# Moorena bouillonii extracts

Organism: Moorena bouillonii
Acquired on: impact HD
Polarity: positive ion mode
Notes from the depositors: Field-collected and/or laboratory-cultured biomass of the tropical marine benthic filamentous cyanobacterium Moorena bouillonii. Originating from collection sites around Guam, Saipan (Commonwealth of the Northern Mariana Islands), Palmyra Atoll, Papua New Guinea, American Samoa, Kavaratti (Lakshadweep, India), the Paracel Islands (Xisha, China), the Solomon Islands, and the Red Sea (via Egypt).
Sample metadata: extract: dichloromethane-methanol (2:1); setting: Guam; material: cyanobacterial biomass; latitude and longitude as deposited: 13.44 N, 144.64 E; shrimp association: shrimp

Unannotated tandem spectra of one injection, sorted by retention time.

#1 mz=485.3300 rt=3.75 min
485.3314 : 100 / 347.2221 : 12 / 345.2062 : 9 / 483.3163 : 5 / 450.2317 : 3 / 346.2072 : 2 /
348.2260 : 2 / 414.2556 : 2 / 375.1660 : 1 / 451.2313 : 1 / 370.2230 : 1 / 415.2644 : 1 /
319.0996 : 1 / 133.0775 : 1 / 452.2339 : 1 / 446.1443 : 1 / 482.4234 : 1 / 420.2260 : 1 /
418.2252 : 1

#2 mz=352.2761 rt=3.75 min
116.0434 : 100 / 98.0301 : 71 / 352.2748 : 51 / 83.0523 : 20 / 111.0894 : 20 / 107.0588 : 12 /
123.0901 : 12 / 163.1255 : 12 / 149.1100 : 11 / 237.2041 : 9 / 69.0339 : 8 / 97.0715 : 8 /
167.1227 : 8 / 164.0838 : 7 / 99.0360 : 6 / 109.0724 : 6 / 125.0701 : 6 / 95.0548 : 5 /
268.1794 : 5 / 111.0540 : 4 / 105.0408 : 4 / 219.1954 : 4 / 282.1996 : 4 / 177.1435 : 4 /
226.1321 : 4

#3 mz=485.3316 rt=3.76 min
485.3316 : 100 / 347.2212 : 12 / 345.2056 : 12 / 483.3167 : 3 / 348.2264 : 2 / 346.2104 : 2 /
368.2267 : 1 / 452.2466 : 1 / 450.2319 : 1 / 420.2215 : 1 / 414.2552 : 1 / 343.1894 : 1 /
483.4268 : 1

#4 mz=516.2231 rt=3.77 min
480.2450 : 100 / 195.0446 : 56 / 482.2437 : 29 / 308.1641 : 28 / 481.2478 : 26 / 444.2673 : 9 /
272.1862 : 9 / 310.1609 : 7 / 483.2456 : 7 / 196.0490 : 6 / 309.1703 : 5 / 445.2695 : 3 /
448.2176 : 2 / 516.2267 : 2

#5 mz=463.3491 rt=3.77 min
168.0809 : 100 / 185.1089 : 64 / 136.0511 : 52 / 325.2378 : 37 / 323.2226 : 27 / 153.0800 : 12 /
169.0834 : 11 / 380.3082 : 9 / 186.1120 : 9 / 140.0466 : 7 / 326.2407 : 6 / 324.2271 : 6 /
108.0165 : 5 / 137.0540 : 5 / 158.0582 : 4 / 126.0297 : 2

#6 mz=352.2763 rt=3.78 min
116.0432 : 100 / 98.0300 : 75 / 352.2747 : 69 / 111.0886 : 26 / 149.1111 : 17 / 95.0555 : 17 /
123.0897 : 16 / 97.0726 : 14 / 109.0730 : 14 / 107.0557 : 14 / 163.1274 : 14 / 83.0530 : 10 /
121.0752 : 10 / 111.0523 : 9 / 164.0858 : 8 / 135.0932 : 7 / 69.0366 : 7 / 237.2068 : 6 /
153.0997 : 6 / 117.0477 : 6 / 282.1954 : 5 / 99.0331 : 5 / 167.1200 : 5 / 99.0150 : 5 /
124.0938 : 4 / 161.1119 : 4 / 181.1384 : 4 / 93.0384 : 4

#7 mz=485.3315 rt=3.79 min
485.3316 : 100 / 347.2227 : 13 / 345.2063 : 9 / 368.2281 : 4 / 483.3145 : 3 / 348.2252 : 2 /
346.2133 : 2 / 418.2211 : 2 / 370.2256 : 1 / 450.2333 : 1 / 420.2213 : 1 / 369.2318 : 1 /
332.2500 : 1 / 454.1995 : 1 / 390.1941 : 1 / 120.0768 : 1

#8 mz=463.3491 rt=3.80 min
168.0811 : 100 / 185.1090 : 65 / 136.0509 : 51 / 325.2388 : 33 / 323.2226 : 23 / 380.3093 : 15 /
153.0801 : 14 / 169.0843 : 8 / 186.1117 : 6 / 324.2272 : 5 / 381.3123 : 5 / 326.2416 : 5 /
137.0555 : 5 / 139.0870 : 4 / 108.0529 : 2 / 368.2287 : 2 / 154.0823 : 2

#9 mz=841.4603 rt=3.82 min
841.4592 : 100 / 425.2115 : 8 / 439.2265 : 4 / 764.4031 : 3 / 667.3653 : 2 / 397.2963 : 2 /
426.2077 : 2 / 453.2060 : 1 / 769.4333 : 1 / 309.2322 : 1 / 270.1904 : 1 / 213.1435 : 1 /
668.3924 : 1 / 156.0777 : 1 / 557.2884 : 1 / 571.2849 : 1 / 669.3751 : 1 / 444.1816 : 1 /
359.1436 : 1 / 722.3494 : 1 / 765.4061 : 1 / 128.0821 : 1 / 427.2151 : 1 / 251.1123 : 1 /
643.3269 : 1 / 441.1793 : 1 / 503.2026 : 1 / 440.2270 : 1

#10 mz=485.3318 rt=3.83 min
485.3310 : 100 / 418.2230 : 44 / 420.2194 : 42 / 368.2284 : 38 / 382.2430 : 22 / 390.1917 : 20 /
483.3164 : 20 / 450.2314 : 18 / 347.2232 : 14 / 419.2267 : 14 / 432.2400 : 13 / 369.2274 : 13 /
452.2505 : 11 / 404.2058 : 10 / 482.4149 : 10 / 354.2115 : 9 / 392.1869 : 9 / 370.2203 : 9 /
464.4063 : 9 / 120.0758 : 9 / 346.2644 : 8 / 426.1682 : 8 / 468.2199 : 8 / 345.2047 : 8 /
454.1978 : 7 / 396.2621 : 7 / 375.1619 : 7 / 483.4184 : 7

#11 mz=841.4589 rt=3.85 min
841.4597 : 100 / 425.2095 : 10 / 764.4058 : 5 / 667.3675 : 4 / 439.2271 : 4 / 426.2152 : 2 /
397.3046 : 1 / 765.4066 : 1 / 453.2033 : 1 / 769.4371 : 1 / 728.2551 : 1 / 402.2910 : 1 /
270.1892 : 1 / 444.1864 : 1 / 668.3856 : 1 / 116.0434 : 1 / 608.3237 : 1 / 199.1266 : 1 /
440.2286 : 1 / 156.0773 : 1 / 243.1575 : 1 / 741.4070 : 1 / 742.4109 : 1 / 359.1380 : 1 /
413.2101 : 1 / 643.3418 : 1 / 527.1970 : 1 / 838.4816 : 1

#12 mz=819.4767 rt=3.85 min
143.0467 : 100 / 111.0166 : 46 / 115.0484 : 29 / 175.0750 : 22 / 243.1435 : 22 / 99.0143 : 20 /
229.1285 : 15 / 193.1035 : 14 / 368.0390 : 13 / 207.1194 : 13 / 75.0106 : 13 / 225.1331 : 12 /
370.0393 : 11 / 471.2944 : 10 / 497.1415 : 10 / 326.0274 : 9 / 495.1456 : 8 / 211.1171 : 8 /
144.0499 : 7 / 523.1766 : 7 / 101.0300 : 7 / 396.0724 : 6 / 608.2367 : 6 / 328.0255 : 6 /
137.1084 : 6 / 165.1066 : 6 / 133.0718 : 6 / 247.1389 : 5

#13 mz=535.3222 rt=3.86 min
535.3220 : 100 / 279.1439 : 34 / 414.2688 : 11 / 280.1479 : 6 / 496.2742 : 6 / 156.0809 : 4 /
498.2729 : 3 / 497.2756 : 3 / 416.2698 : 3 / 412.2573 : 2 / 415.2770 : 2 / 378.2896 : 2 /
402.2892 : 2 / 376.2772 : 1 / 417.2765 : 1 / 532.3864 : 1 / 460.2992 : 1 / 494.2587 : 1 /
450.2362 : 1 / 413.2586 : 1 / 377.2765 : 1 / 281.1533 : 1 / 144.0794 : 1 / 442.3028 : 1 /
532.3509 : 1 / 436.2544 : 1 / 452.2271 : 1 / 499.2766 : 1

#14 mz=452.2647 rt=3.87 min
348.2816 : 100 / 384.2593 : 56 / 362.2980 : 30 / 120.0752 : 24 / 349.2855 : 23 / 398.2748 : 20 /
386.2568 : 16 / 385.2627 : 13 / 420.2358 : 11 / 416.2867 : 10 / 422.2347 : 9 / 363.3009 : 8 /
380.3086 : 7 / 434.2543 : 6 / 88.0450 : 6 / 452.2650 : 6 / 399.2794 : 6 / 400.2742 : 5 /
102.0631 : 5 / 436.2514 : 4 / 302.1601 : 4 / 418.2841 : 4 / 421.2409 : 3 / 417.2887 : 2 /
387.2592 : 2

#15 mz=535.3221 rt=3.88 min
535.3220 : 100 / 279.1443 : 35 / 280.1472 : 5 / 414.2680 : 4 / 156.0799 : 3 / 402.2941 : 2 /
416.2676 : 2 / 496.2745 : 2 / 415.2727 : 2 / 497.2713 : 2 / 532.3889 : 2 / 491.3334 : 1 /
378.2938 : 1 / 412.2558 : 1 / 498.2702 : 1 / 460.3004 : 1 / 403.2950 : 1 / 517.2162 : 1

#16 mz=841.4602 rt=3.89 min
841.4589 : 100 / 764.4034 : 14 / 425.2097 : 7 / 196.0236 : 4 / 765.4048 : 4 / 535.3192 : 4 /
667.3689 : 3 / 402.2901 : 3 / 458.2052 : 3 / 214.0358 : 3 / 438.2654 : 2 / 439.2279 : 2 /
444.1897 : 2 / 476.2448 : 2 / 426.2094 : 2 / 440.2647 : 2 / 156.0785 : 2 / 741.4048 : 2 /
722.3796 : 2 / 769.4347 : 2 / 397.2983 : 1 / 116.0420 : 1 / 359.0747 : 1 / 403.2985 : 1 /
359.1349 : 1 / 474.2453 : 1 / 839.4678 : 1 / 766.4053 : 1

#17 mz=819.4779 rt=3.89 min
143.0464 : 100 / 111.0163 : 40 / 368.0403 : 31 / 115.0490 : 29 / 402.2922 : 26 / 243.1464 : 24 /
99.0144 : 23 / 369.2869 : 21 / 225.1319 : 20 / 175.0757 : 19 / 438.2658 : 17 / 229.1265 : 17 /
495.1447 : 16 / 101.0297 : 16 / 328.0279 : 14 / 326.0280 : 14 / 370.0412 : 13 / 75.0108 : 13 /
211.1137 : 12 / 497.1447 : 12 / 193.1007 : 12 / 471.2906 : 12 / 523.1769 : 11 / 481.1298 : 11 /
396.0711 : 11 / 144.0506 : 10 / 636.2618 : 9 / 440.2701 : 9

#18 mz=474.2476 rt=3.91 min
402.2915 : 100 / 438.2701 : 27 / 403.2951 : 25 / 440.2675 : 8 / 439.2727 : 7 / 362.2988 : 6 /
404.2990 : 3 / 370.2426 : 3 / 390.2947 : 2 / 398.2745 : 2

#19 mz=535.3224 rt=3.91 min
535.3224 : 100 / 279.1446 : 34 / 280.1474 : 5 / 491.3337 : 1 / 414.2686 : 1 / 402.2891 : 1 /
496.2720 : 1 / 311.2818 : 1 / 156.0796 : 1

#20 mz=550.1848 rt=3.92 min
514.2075 : 100 / 195.0446 : 60 / 516.2034 : 54 / 478.2291 : 52 / 306.1479 : 28 / 515.2102 : 25 /
480.2242 : 14 / 342.1267 : 13 / 329.0668 : 12 / 479.2332 : 11 / 548.2020 : 11 / 242.1001 : 9 /
517.2086 : 9 / 308.1471 : 8 / 344.1239 : 8 / 446.2032 : 7 / 482.1851 : 7 / 220.1176 : 6 /
518.2013 : 6 / 512.2178 : 5 / 196.0486 : 5 / 550.1918 : 4 / 307.1525 : 4 / 270.1709 : 3 /
447.2088 : 3 / 442.2465 : 3 / 484.1772 : 3 / 213.0556 : 3

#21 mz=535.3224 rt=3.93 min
535.3224 : 100 / 279.1443 : 29 / 280.1476 : 4 / 438.2682 : 1 / 414.2703 : 1 / 402.2894 : 1 /
491.3312 : 1 / 496.2722 : 1 / 297.1562 : 1 / 440.2682 : 1

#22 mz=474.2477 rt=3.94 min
402.2916 : 100 / 438.2694 : 79 / 440.2665 : 22 / 403.2952 : 21 / 439.2726 : 18 / 404.2993 : 3 /
441.2703 : 3

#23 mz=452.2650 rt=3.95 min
384.2595 : 100 / 398.2760 : 34 / 348.2812 : 32 / 386.2572 : 29 / 385.2627 : 25 / 120.0755 : 22 /
420.2371 : 12 / 362.2977 : 11 / 400.2731 : 10 / 416.2866 : 10 / 422.2347 : 8 / 399.2797 : 8 /
349.2846 : 7 / 88.0447 : 6 / 452.2643 : 5 / 387.2600 : 5 / 102.0628 : 5 / 434.2533 : 5 /
436.2508 : 3 / 421.2404 : 3 / 418.2839 : 3 / 363.3008 : 3 / 302.1592 : 2 / 417.2910 : 2

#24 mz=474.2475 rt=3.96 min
438.2690 : 100 / 402.2917 : 95 / 440.2670 : 32 / 439.2732 : 26 / 403.2937 : 21 / 441.2715 : 4 /
404.2956 : 2

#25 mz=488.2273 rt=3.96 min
370.2430 : 100 / 372.2408 : 27 / 371.2468 : 24 / 334.2649 : 22 / 452.2490 : 16 / 416.2713 : 6 /
454.2468 : 5 / 335.2679 : 5 / 373.2433 : 4 / 453.2514 : 4 / 406.2200 : 2

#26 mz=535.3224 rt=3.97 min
535.3221 : 100 / 279.1440 : 31 / 280.1479 : 4 / 438.2680 : 3 / 402.2913 : 2 / 440.2683 : 1 /
311.2836 : 1 / 491.3297 : 1 / 439.2712 : 1 / 414.2538 : 1 / 403.2959 : 1 / 392.1942 : 1 /
496.2624 : 1 / 532.3903 : 1 / 412.2526 : 1 / 442.3049 : 1 / 441.2732 : 1

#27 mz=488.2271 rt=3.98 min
370.2430 : 100 / 372.2408 : 28 / 371.2465 : 23 / 452.2487 : 15 / 334.2646 : 13 / 373.2434 : 4 /
454.2464 : 4 / 453.2520 : 3 / 335.2678 : 3 / 416.2705 : 2 / 406.2204 : 2

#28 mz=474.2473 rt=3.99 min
438.2692 : 100 / 402.2914 : 62 / 440.2672 : 32 / 439.2730 : 23 / 403.2952 : 15 / 441.2703 : 4 /
373.2457 : 3

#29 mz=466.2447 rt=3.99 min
370.2430 : 100 / 398.2392 : 41 / 372.2409 : 30 / 371.2463 : 23 / 406.2210 : 15 / 400.2371 : 12 /
162.0908 : 11 / 334.2647 : 11 / 408.2180 : 10 / 399.2424 : 10 / 434.2171 : 6 / 102.0626 : 4 /
373.2445 : 4 / 436.2148 : 4 / 362.2625 : 4 / 407.2248 : 4 / 144.0776 : 3 / 356.2274 : 3 /
466.2426 : 3 / 430.2666 : 3 / 335.2696 : 2 / 401.2393 : 2

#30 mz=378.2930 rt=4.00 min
184.1136 : 100 / 166.1013 : 93 / 138.1033 : 27 / 378.2921 : 17 / 185.1169 : 15 / 135.0553 : 12 /
167.1033 : 11 / 121.0750 : 10 / 177.1440 : 9 / 148.0889 : 7 / 109.0728 : 6 / 83.0539 : 6 /
107.0570 : 5 / 195.1553 : 5 / 125.0705 : 4 / 135.0916 : 4 / 81.0383 : 4 / 111.0524 : 3 /
294.1968 : 3 / 329.2396 : 3 / 95.0539 : 3 / 149.1073 : 3 / 93.0398 : 3 / 139.1069 : 2 /
97.0704 : 2 / 111.0907 : 2 / 79.0212 : 2 / 137.1070 : 2

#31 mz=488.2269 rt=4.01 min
370.2429 : 100 / 372.2408 : 29 / 371.2464 : 23 / 452.2488 : 14 / 334.2651 : 13 / 373.2440 : 5 /
454.2464 : 4 / 453.2523 : 3 / 335.2682 : 3 / 416.2706 : 2 / 406.2218 : 2

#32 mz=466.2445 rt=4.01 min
370.2430 : 100 / 398.2389 : 40 / 372.2408 : 29 / 371.2465 : 23 / 406.2210 : 15 / 400.2373 : 12 /
162.0907 : 11 / 334.2649 : 11 / 408.2186 : 10 / 399.2424 : 10 / 434.2166 : 6 / 102.0622 : 5 /
373.2432 : 4 / 436.2138 : 4 / 407.2242 : 4 / 144.0782 : 4 / 362.2608 : 4 / 335.2685 : 3 /
466.2438 : 2 / 356.2267 : 2 / 401.2391 : 2

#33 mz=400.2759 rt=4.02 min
400.2758 : 100 / 130.0975 : 15 / 398.3918 : 10 / 380.3825 : 2 / 398.2603 : 1 / 100.0831 : 1 /
362.3704 : 1 / 206.0975 : 1 / 381.3836 : 1 / 105.0410 : 1 / 131.1006 : 1 / 166.1354 : 1 /
97.0335 : 1

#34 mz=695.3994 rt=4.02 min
695.3989 : 100 / 439.2251 : 13 / 279.1443 : 4 / 440.2287 : 3 / 521.3051 : 2 / 265.1280 : 1 /
522.3099 : 1 / 400.2742 : 1 / 280.1473 : 1

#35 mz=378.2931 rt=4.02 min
184.1138 : 100 / 166.1013 : 89 / 138.1038 : 24 / 378.2919 : 19 / 107.0566 : 12 / 121.0742 : 12 /
185.1178 : 11 / 135.0562 : 11 / 83.0539 : 10 / 167.1052 : 10 / 109.0736 : 8 / 97.0707 : 7 /
81.0380 : 6 / 148.0881 : 6 / 125.0704 : 5 / 164.0866 : 5 / 177.1432 : 5 / 149.1105 : 5 /
69.0347 : 4 / 195.1540 : 4 / 329.2393 : 4 / 139.0874 : 4 / 135.0932 : 3 / 137.1080 : 3 /
139.1075 : 2 / 111.0535 : 2 / 111.0893 : 2 / 137.0704 : 2

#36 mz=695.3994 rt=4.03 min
695.3994 : 100 / 439.2258 : 16 / 279.1451 : 4 / 440.2298 : 4 / 521.3066 : 3 / 265.1289 : 1 /
280.1490 : 1 / 522.3105 : 1 / 441.2298 : 1

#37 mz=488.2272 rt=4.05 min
370.2433 : 100 / 372.2411 : 29 / 371.2466 : 23 / 452.2490 : 15 / 334.2650 : 9 / 454.2473 : 5 /
373.2433 : 5 / 453.2521 : 3 / 335.2681 : 2

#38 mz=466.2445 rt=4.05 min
370.2431 : 100 / 398.2394 : 40 / 372.2412 : 31 / 371.2458 : 24 / 406.2208 : 16 / 400.2372 : 11 /
408.2185 : 11 / 162.0910 : 10 / 399.2431 : 10 / 334.2654 : 9 / 434.2167 : 6 / 102.0624 : 5 /
373.2437 : 5 / 407.2238 : 4 / 436.2127 : 4 / 144.0783 : 3 / 362.2625 : 3 / 466.2438 : 3 /
430.2660 : 3 / 356.2261 : 2

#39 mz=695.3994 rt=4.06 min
695.3993 : 100 / 439.2255 : 16 / 279.1450 : 4 / 440.2295 : 4 / 521.3067 : 2 / 265.1283 : 1 /
522.3101 : 1 / 441.2316 : 1 / 280.1484 : 1

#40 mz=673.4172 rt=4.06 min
143.0464 : 100 / 111.0163 : 41 / 225.1324 : 34 / 115.0482 : 30 / 207.1204 : 28 / 221.1374 : 27 /
161.1108 : 24 / 99.0147 : 24 / 257.1606 : 22 / 137.1078 : 21 / 175.0758 : 20 / 147.0937 : 17 /
165.1057 : 15 / 85.0333 : 13 / 155.0842 : 13 / 101.0308 : 12 / 239.1488 : 11 / 109.0732 : 10 /
243.1437 : 10 / 75.0108 : 9 / 189.1082 : 9 / 144.0496 : 8 / 141.0668 : 7 / 95.0555 : 7 /
123.0542 : 5 / 169.0646 : 5 / 226.1359 : 5 / 222.1401 : 5

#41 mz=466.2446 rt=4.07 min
370.2428 : 100 / 398.2388 : 39 / 372.2407 : 29 / 371.2462 : 25 / 406.2212 : 15 / 400.2369 : 13 /
162.0906 : 11 / 408.2173 : 10 / 399.2426 : 10 / 334.2643 : 9 / 434.2169 : 6 / 102.0623 : 6 /
373.2437 : 5 / 436.2142 : 4 / 144.0784 : 4 / 407.2242 : 4 / 362.2610 : 3 / 356.2278 : 3 /
466.2423 : 3 / 335.2684 : 2 / 430.2681 : 2

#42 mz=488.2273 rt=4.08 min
370.2431 : 100 / 372.2400 : 28 / 371.2460 : 21 / 452.2481 : 13 / 334.2651 : 11 / 146.0574 : 9 /
198.0940 : 6 / 362.2977 : 6 / 373.2441 : 4 / 454.2478 : 4 / 378.2933 : 4 / 453.2509 : 4 /
398.2755 : 3 / 226.0909 : 3 / 335.2677 : 2 / 406.2212 : 2

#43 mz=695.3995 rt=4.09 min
695.3994 : 100 / 439.2260 : 17 / 279.1446 : 4 / 440.2293 : 4 / 521.3063 : 2 / 265.1281 : 1 /
280.1477 : 1 / 441.2318 : 1 / 522.3096 : 1

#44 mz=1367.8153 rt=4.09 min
695.4000 : 100 / 696.4031 : 47 / 697.4055 : 12

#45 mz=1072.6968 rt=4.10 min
400.2759 : 100 / 695.3999 : 92 / 696.4020 : 35 / 401.2790 : 23 / 398.3934 : 22 / 697.4033 : 8 /
399.3948 : 5 / 402.2814 : 4 / 398.2574 : 4

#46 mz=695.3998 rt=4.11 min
695.3997 : 100 / 439.2257 : 15 / 279.1448 : 4 / 440.2291 : 3 / 521.3073 : 2 / 265.1281 : 1 /
522.3105 : 1 / 280.1472 : 1 / 441.2329 : 1

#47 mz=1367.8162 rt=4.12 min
695.4003 : 100 / 696.4029 : 58 / 697.4055 : 14 / 698.4067 : 2

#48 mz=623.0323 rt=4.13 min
623.0319 : 100 / 540.0046 : 86 / 477.9859 : 30 / 558.0156 : 29 / 393.9635 : 18 / 475.9921 : 17 /
455.9840 : 16 / 413.9715 : 11 / 415.9675 : 11 / 331.9449 : 9 / 541.0081 : 8 / 351.9510 : 7 /
289.9312 : 5 / 457.9785 : 5 / 353.9479 : 4 / 291.9270 : 4 / 478.9860 : 4

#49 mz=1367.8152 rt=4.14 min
695.3998 : 100 / 696.4029 : 49 / 697.4055 : 12 / 698.4065 : 2

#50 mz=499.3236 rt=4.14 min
404.2056 : 100 / 147.0932 : 56 / 161.1106 : 55 / 406.2049 : 43 / 432.2015 : 38 / 207.1201 : 34 /
109.0732 : 26 / 368.2272 : 26 / 440.1820 : 26 / 221.1372 : 24 / 137.1079 : 22 / 85.0335 : 22 /
165.1064 : 22 / 405.2094 : 20 / 141.0667 : 19 / 162.0901 : 18 / 434.2000 : 18 / 225.1322 : 18 /
123.0537 : 17 / 442.1818 : 16 / 95.0561 : 16 / 189.1086 : 14 / 119.0586 : 12 / 155.0847 : 10 /
396.2253 : 9 / 468.1791 : 8 / 239.1480 : 7 / 165.0699 : 7

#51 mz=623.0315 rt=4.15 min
623.0316 : 100 / 540.0045 : 85 / 477.9859 : 35 / 558.0160 : 27 / 393.9641 : 17 / 475.9913 : 17 /
455.9825 : 16 / 413.9717 : 12 / 415.9663 : 11 / 331.9444 : 9 / 541.0079 : 7 / 351.9503 : 5 /
457.9784 : 5 / 289.9321 : 5 / 353.9473 : 5 / 373.9563 : 4 / 125.9661 : 4
